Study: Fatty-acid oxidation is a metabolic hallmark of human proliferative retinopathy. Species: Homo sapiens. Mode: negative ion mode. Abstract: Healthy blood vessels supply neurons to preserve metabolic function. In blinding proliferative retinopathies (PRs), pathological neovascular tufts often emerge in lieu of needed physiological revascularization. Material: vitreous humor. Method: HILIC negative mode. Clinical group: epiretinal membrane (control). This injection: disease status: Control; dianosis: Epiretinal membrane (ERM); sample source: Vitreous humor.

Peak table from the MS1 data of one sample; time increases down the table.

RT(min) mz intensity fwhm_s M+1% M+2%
4.09 246.982 1.5e5 4 - -
4.09 140.976 1.5e6 6 - -
4.10 70.946 1.1e6 5 - -
4.10 193.979 7.8e5 6 - -
4.10 197.973 5.4e5 6 - -
4.10 253.935 2.4e5 7 - -
4.10 331.961 2.2e5 3 - -
4.10 364.889 1.9e5 6 - -
4.10 332.959 1.7e5 2 - -
4.10 359.942 1.7e5 6 - -
4.10 301.983 1.7e5 3 - -
4.10 329.483 1.6e5 2 - -
4.10 142.973 1.6e6 6 - -
4.10 200.932 7.5e5 7 - -
4.10 328.923 2.5e5 6 - -
4.10 168.963 2.3e5 5 - -
4.10 255.932 1.8e5 5 - -
4.11 125.946 5.4e5 7 - -
4.11 74.940 2.3e5 7 - -
4.11 108.920 2.2e5 6 - -
4.11 311.894 2.1e5 6 - -
4.11 130.902 4.0e5 7 - -
4.11 205.887 4.0e5 9 - -
4.11 133.051 2.1e5 5 - -
4.11 276.932 2.1e5 5 - -
4.11 106.923 2.0e5 5 - -
4.12 103.040 1.3e6 4 - -
4.12 217.083 1.2e6 6 - -
4.12 87.973 1.0e6 6 - -
4.12 246.940 4.5e5 6 - -
4.12 258.921 3.9e5 7 - -
4.12 202.929 3.9e5 6 - -
4.12 149.046 3.7e5 7 - -
4.12 306.938 2.1e5 4 - -
4.12 300.040 2.0e5 6 - -
4.12 152.996 7.1e5 5 - -
4.12 156.944 1.7e5 4 - -
4.13 98.025 2.6e5 6 - -
4.13 141.011 2.0e5 3 - -
4.13 84.045 1.9e5 5 - -
4.14 190.924 8.4e5 7 - -
4.14 233.924 7.2e5 9 - -
4.14 268.901 6.2e5 7 - -
4.14 312.909 4.6e5 6 - -
4.14 292.946 4.4e5 6 - -
4.14 270.898 3.2e5 6 - -
4.14 207.884 2.2e5 9 - -
4.14 258.890 1.8e5 9 - -
4.14 186.974 1.4e6 7 - -
4.14 250.945 1.3e6 6 - -
4.14 103.040 1.1e6 2 - -
4.14 214.969 9.5e5 7 - -
4.14 128.892 9.3e5 8 - -
4.14 116.035 8.3e5 5 - -
4.14 173.958 7.7e5 8 21 -
4.14 74.025 5.9e5 6 - -
4.14 252.942 5.4e5 6 - -
4.14 234.922 4.7e5 8 - -
4.14 287.912 4.5e5 10 - -
4.14 192.921 3.4e5 7 - -
4.14 330.919 3.2e5 8 - -
4.14 310.912 2.3e5 5 - -
4.14 490.284 1.9e5 9 - -
4.14 289.909 1.8e5 8 - -
4.15 288.909 1.3e6 9 - -
4.15 174.955 5.6e5 9 - -
4.15 155.947 2.5e5 7 - -
4.15 212.936 1.6e5 5 - -
4.15 146.867 2.2e5 8 - -
4.16 489.263 1.8e5 12 - -
4.17 128.892 1.0e6 5 16 -
4.17 141.011 3.5e5 3 - -
4.17 468.242 2.1e5 9 - -
4.17 327.016 3.8e5 8 - -
4.17 198.955 3.2e5 8 - -
4.17 145.062 3.0e5 12 - -
4.17 472.255 2.4e5 7 - -
4.17 212.064 2.4e5 6 - -
4.17 250.981 2.0e5 3 - -
4.17 117.056 1.7e5 11 - -
4.17 263.846 1.6e5 4 - -
4.18 130.889 1.2e6 8 13 43
4.18 444.242 6.8e5 11 - -
4.18 339.034 6.0e5 9 - -
4.18 419.210 2.7e5 12 - -
4.18 446.239 2.1e5 11 - -
4.18 185.013 2.0e5 5 - -
4.18 253.021 1.7e5 7 - -
4.18 325.019 1.1e6 8 - -
4.18 489.281 7.0e5 16 - -
4.18 155.002 3.5e5 4 - -
4.18 262.061 2.7e5 5 - -
4.18 462.271 2.1e5 12 - -
4.18 113.022 2.0e5 2 - -
4.18 277.052 1.8e5 6 - -
4.18 303.079 1.6e5 2 - -
4.19 119.035 1.6e6 3 3 -
4.19 251.035 3.8e5 5 - -
4.19 300.928 2.2e5 3 - -
4.19 251.042 1.9e5 3 - -
4.19 317.095 1.7e5 3 - -
4.19 515.297 1.6e5 8 - -
4.19 211.931 1.1e6 7 18 -
4.19 217.030 7.3e5 7 - -
4.19 513.299 5.0e5 13 - -
4.19 341.031 2.6e5 4 - -
4.19 243.018 2.0e5 3 - -
4.19 80.965 1.8e5 4 - -
4.19 263.054 1.7e6 9 - -
4.19 248.040 8.7e5 7 - -
4.19 212.929 6.5e5 6 - -
4.19 141.011 6.1e5 2 - -
4.19 210.974 5.2e5 5 - -
4.19 176.056 3.2e5 5 - -
4.19 444.674 2.2e5 4 - -
4.19 229.030 2.1e5 4 - -
4.19 418.226 2.0e5 10 - -
4.19 530.326 2.0e5 9 - -
4.20 222.950 1.0e6 3 - -
4.20 224.948 4.0e5 4 - -
4.20 210.939 2.9e5 7 - -
4.20 386.716 2.4e5 3 - -
4.20 502.633 1.8e5 4 - -
4.20 500.636 1.6e5 3 - -
4.20 101.024 1.2e6 3 - -
4.20 250.037 3.1e5 6 - -
4.20 345.089 2.9e5 6 - -
4.21 216.036 1.6e5 6 - -
4.21 219.845 1.9e5 6 - -
4.22 173.009 1.1e6 6 9 -
4.22 145.014 6.4e5 4 - -
4.22 274.052 4.1e5 5 - -
4.22 130.957 3.8e5 6 - -
4.22 117.976 2.8e5 8 - -
4.22 388.132 2.5e5 6 - -
4.22 445.226 2.1e5 8 - -
4.22 130.996 2.0e5 3 - -
4.22 423.092 1.9e5 4 - -
4.22 256.050 1.8e5 3 - -
4.22 192.959 1.7e5 4 - -
4.22 173.057 7.8e5 4 12 -
4.22 470.257 7.1e5 15 30 -
4.22 503.279 3.6e5 10 - -
4.22 132.868 2.7e5 6 - -
4.22 529.294 2.6e5 7 46 21
4.22 259.041 2.2e5 6 - -
4.22 486.252 1.9e5 6 - -
4.22 132.900 1.8e5 2 - -
4.22 560.593 1.6e5 2 - -
4.22 224.989 1.6e5 2 - -
4.22 276.049 1.6e5 4 - -
4.22 504.630 1.5e5 4 - -
4.22 101.024 1.9e6 2 5 -
4.22 85.029 1.4e6 2 - -
4.22 115.040 8.9e5 2 - -
4.22 71.014 6.0e5 3 - -
4.22 135.895 3.3e5 3 - -
4.22 213.075 2.2e5 3 - -
4.22 515.279 1.9e5 3 - -
4.22 83.014 1.8e5 2 - -
4.22 234.887 1.8e5 3 - -
4.22 446.671 1.6e5 5 - -
4.23 160.842 1.8e6 16 3 100
4.23 197.808 1.7e6 4 - -
4.23 195.811 1.2e6 4 - -
4.23 199.805 7.1e5 4 - -
4.23 164.836 5.9e5 8 - -
4.23 147.030 5.3e5 4 - -
4.23 167.837 2.9e5 2 - -
4.23 169.834 2.4e5 2 - -
4.23 245.043 2.1e5 4 - -
4.23 242.176 1.7e5 5 - -
4.23 99.009 1.3e6 3 - -
4.23 136.892 9.6e5 3 - -
4.23 207.051 3.2e5 2 - -
4.23 294.994 2.9e5 1 - -
4.23 292.846 2.8e5 3 - -
4.23 212.085 2.8e5 4 - -
4.23 201.802 2.0e5 3 - -
4.23 170.833 1.7e5 2 - -
4.23 98.967 1.7e5 3 - -
4.23 193.072 1.5e5 1 - -
4.23 89.027 1.5e5 2 - -
4.24 141.011 1.0e6 3 - -
4.24 255.822 7.2e5 4 - -
4.24 257.819 6.7e5 4 - -
4.24 96.970 4.9e5 3 - -
4.24 256.934 3.7e5 3 - -
4.24 259.816 2.6e5 4 - -
4.24 174.931 2.6e5 4 - -
4.24 340.935 2.3e5 3 - -
4.24 258.931 2.2e5 3 - -
4.24 338.938 3.7e5 3 - -
4.24 314.893 2.5e5 2 - -
4.24 290.848 1.9e5 3 - -
4.24 176.928 1.8e5 3 - -
4.24 74.962 1.6e5 3 - -
4.25 288.909 8.9e5 1 - -
4.25 268.901 5.8e5 1 - -
4.25 102.957 5.8e5 6 - -
4.25 233.924 2.5e5 1 - -
4.25 316.890 2.2e5 3 - -
4.25 249.977 1.8e5 5 - -
4.25 154.947 1.3e6 1 - -
4.25 179.056 1.1e6 5 8 -
4.25 198.976 9.0e5 4 - -
4.25 173.958 6.6e5 1 - -
4.25 76.970 5.0e5 4 - -
4.25 174.955 4.1e5 1 - -
4.25 196.994 3.8e5 1 - -
4.25 246.940 3.2e5 1 - -
4.25 104.954 2.8e5 4 - -
4.25 364.979 1.8e5 3 - -
4.25 130.944 1.7e5 4 - -
4.26 285.047 6.4e5 2 - -
4.26 168.963 4.3e5 2 - -
4.26 187.973 3.9e5 2 - -
4.26 212.067 3.4e5 5 - -
4.26 200.973 2.7e5 4 - -
4.26 188.970 2.2e5 2 - -
4.26 89.022 1.7e5 4 - -
4.26 301.096 6.6e5 2 - -
4.26 315.112 3.1e5 2 - -
4.26 175.035 2.1e5 2 - -
4.26 141.007 2.0e5 5 - -
4.26 141.071 1.7e5 4 - -
4.26 141.029 1.6e5 5 - -
4.26 280.979 8.8e5 4 4 32
4.26 362.982 6.2e5 4 7 -
4.26 541.338 4.6e5 2 27 -
4.26 567.356 1.7e5 3 - -
4.27 501.299 5.2e5 3 33 40
4.27 514.302 2.1e5 3 - -
4.27 515.323 1.9e5 1 - -
4.27 214.079 1.8e5 7 - -
4.27 526.988 1.6e5 2 - -
4.27 225.024 1.6e5 4 - -
4.27 444.985 2.6e5 4 - -
4.27 275.072 2.5e5 2 - -
4.27 530.325 2.2e5 2 25 -
4.27 88.978 2.1e5 4 - -
4.27 460.237 1.9e5 3 - -
4.27 489.263 1.6e5 3 33 -
4.27 402.975 1.5e5 2 - -
4.28 113.022 1.3e6 3 - -
4.28 461.268 1.0e6 3 23 35
4.28 320.972 2.1e5 4 - -
4.28 418.226 2.1e5 3 - -
4.28 446.239 1.8e5 2 - -
4.28 543.310 1.6e5 3 - -
4.28 474.253 1.6e5 2 - -
4.28 503.279 7.2e5 3 26 32
4.28 517.294 5.9e5 3 24 33
4.28 141.004 1.5e5 4 - -
4.29 171.028 1.0e6 14 - -
4.29 475.284 3.8e5 3 32 34
4.29 309.218 1.8e5 3 - -
4.29 203.057 1.7e5 3 - -
4.29 283.264 2.7e5 39 - -
4.29 469.030 1.0e6 13 - -
4.29 306.027 7.2e5 19 - -
4.30 551.032 4.0e5 12 - -
4.30 140.963 1.9e5 7 - -
4.31 113.022 1.8e6 4 - -
4.31 141.011 1.5e6 7 - -
4.31 141.028 2.7e5 13 - -
4.31 130.023 2.7e5 2 - -
4.31 455.014 2.0e5 3 - -
4.31 141.070 2.0e5 13 - -
4.31 224.023 7.4e5 15 - -
4.31 209.004 6.9e5 22 - -
4.31 277.028 3.3e5 13 - -
4.31 508.317 3.0e5 13 - -
4.31 509.022 2.4e5 7 - -
4.31 137.036 1.7e5 2 - -
4.32 257.046 8.0e5 29 - -
4.32 99.009 1.8e5 1 - -
4.32 307.028 1.7e5 4 - -
4.33 568.387 1.7e5 4 - -
4.33 112.986 4.5e5 24 - -
4.33 132.030 3.5e5 4 - -
4.34 149.046 4.7e5 5 - -
4.34 447.276 2.0e5 3 - -
4.34 418.249 1.8e5 3 - -
4.34 383.234 1.7e5 8 - -
4.34 228.105 2.3e5 7 - -
4.35 499.329 4.2e5 12 - -
4.35 213.086 6.9e5 7 - -
4.35 475.307 3.3e5 28 - -
4.35 272.089 2.7e5 6 - -
4.35 509.313 2.4e5 12 34 -
4.35 527.323 2.3e5 11 - -
4.35 555.375 2.0e5 11 - -
4.35 289.073 1.5e5 5 - -
4.36 494.302 1.0e6 29 - -
4.36 345.016 1.0e6 19 - -
4.36 263.012 9.5e5 28 - -
4.36 427.019 5.2e5 12 - -
4.36 373.011 4.5e5 19 - -
4.36 482.302 3.2e5 12 - -
4.36 187.023 2.8e5 7 - -
4.36 450.294 2.8e5 11 - -
4.36 439.307 2.6e5 4 - -
4.36 513.328 2.2e5 4 - -
4.36 528.355 1.7e5 3 - -
4.36 84.991 1.6e5 6 - -
4.36 199.171 1.6e5 3 - -
4.36 525.344 1.3e6 25 - -
4.36 291.008 7.9e5 14 - -
4.36 435.276 5.0e5 28 - -
4.36 100.934 4.3e5 24 - -
4.36 492.286 3.7e5 28 31 -
4.36 464.310 1.8e5 3 - -
4.36 506.302 1.8e5 2 - -
4.36 495.333 1.7e5 3 - -
4.36 391.108 1.6e5 3 - -
4.36 199.107 3.1e5 7 - -
4.36 414.255 3.0e5 29 - -
4.36 599.381 3.0e5 13 47 -
4.36 357.170 2.8e5 6 - -
4.36 507.296 1.8e5 6 - -
4.36 382.202 1.7e5 7 - -
4.36 448.260 1.6e5 6 - -
4.36 438.276 1.6e5 2 - -
4.37 425.292 8.4e5 28 - -
4.37 212.084 3.4e5 12 - -
4.37 617.350 3.1e5 12 - -
4.37 581.371 3.0e5 11 - -
4.37 553.338 2.7e5 5 - -
4.37 691.388 2.6e5 29 - -
4.37 270.101 1.8e5 7 - -
4.37 661.375 1.7e5 2 - -
4.37 135.035 1.7e5 4 - -
4.37 212.089 1.5e5 7 - -
4.37 131.083 8.7e5 7 - -
4.37 128.005 3.8e5 26 - -
4.37 309.105 3.2e5 7 - -
4.37 535.328 1.9e5 8 - -
4.37 371.186 1.5e5 5 - -
4.38 209.074 2.2e5 11 - -
4.38 453.287 1.7e5 8 - -
4.39 157.123 4.4e5 42 - -
4.39 185.091 1.8e5 6 - -
4.39 191.056 6.0e5 5 - -
4.40 554.372 5.4e5 28 - -
4.40 476.339 3.8e5 28 - -
4.40 523.328 3.6e5 28 - -
4.40 278.154 2.8e5 25 - -
4.40 513.329 1.8e5 4 - -
4.40 472.300 1.6e5 2 - -
4.40 192.070 7.3e5 29 6 -
4.40 551.359 3.1e5 29 45 -
4.40 510.296 1.8e5 4 - -
4.40 347.212 1.7e5 5 - -
4.40 468.286 9.8e5 29 - -
4.40 299.117 6.2e5 28 - -
4.41 141.012 1.5e6 7 - -
4.41 365.223 6.8e5 28 - -
4.41 526.346 3.6e5 20 - -
4.41 250.108 2.8e5 28 - -
4.41 255.233 4.8e5 177 - -
4.41 235.112 3.1e5 28 - -
4.41 331.000 1.7e5 5 - -
4.41 283.029 1.5e5 2 - -
4.42 449.292 1.0e6 29 - -
4.42 147.030 3.7e5 4 - -
4.42 141.006 1.9e5 7 - -
4.42 261.029 1.9e5 4 - -
4.42 528.355 1.6e5 4 - -
4.42 580.387 1.6e5 4 - -
4.42 103.004 1.1e6 5 - -
4.42 471.297 6.3e5 24 - -
4.42 495.304 2.9e5 25 - -
4.42 450.323 2.7e5 27 - -
4.42 130.023 2.2e5 4 - -
4.42 308.099 2.0e5 4 - -
4.42 509.022 1.9e5 3 - -
4.42 306.149 1.9e5 10 - -
4.42 496.281 1.7e5 7 - -
4.42 207.080 1.6e5 4 - -
4.42 217.101 1.6e5 1 - -
4.42 179.038 1.5e5 2 - -
4.43 485.313 1.5e6 28 27 -
4.43 174.041 5.7e5 5 - -
4.43 76.970 5.1e5 13 - -
4.43 481.318 4.4e5 28 - -
4.43 451.307 3.0e5 12 - -
4.43 239.060 1.5e5 3 - -
4.43 71.014 1.7e5 5 - -
4.44 498.315 3.2e5 21 - -
4.44 213.075 2.7e5 10 - -
4.44 179.056 8.1e5 7 - -
4.44 85.029 4.0e5 5 - -
4.44 167.045 1.8e5 3 - -
4.44 243.031 1.7e5 4 - -
4.45 119.017 1.3e6 13 - -
4.45 175.037 3.1e5 4 - -
4.46 293.049 2.2e5 4 - -
4.46 299.036 2.1e5 4 - -
4.46 587.345 1.7e5 1 - -
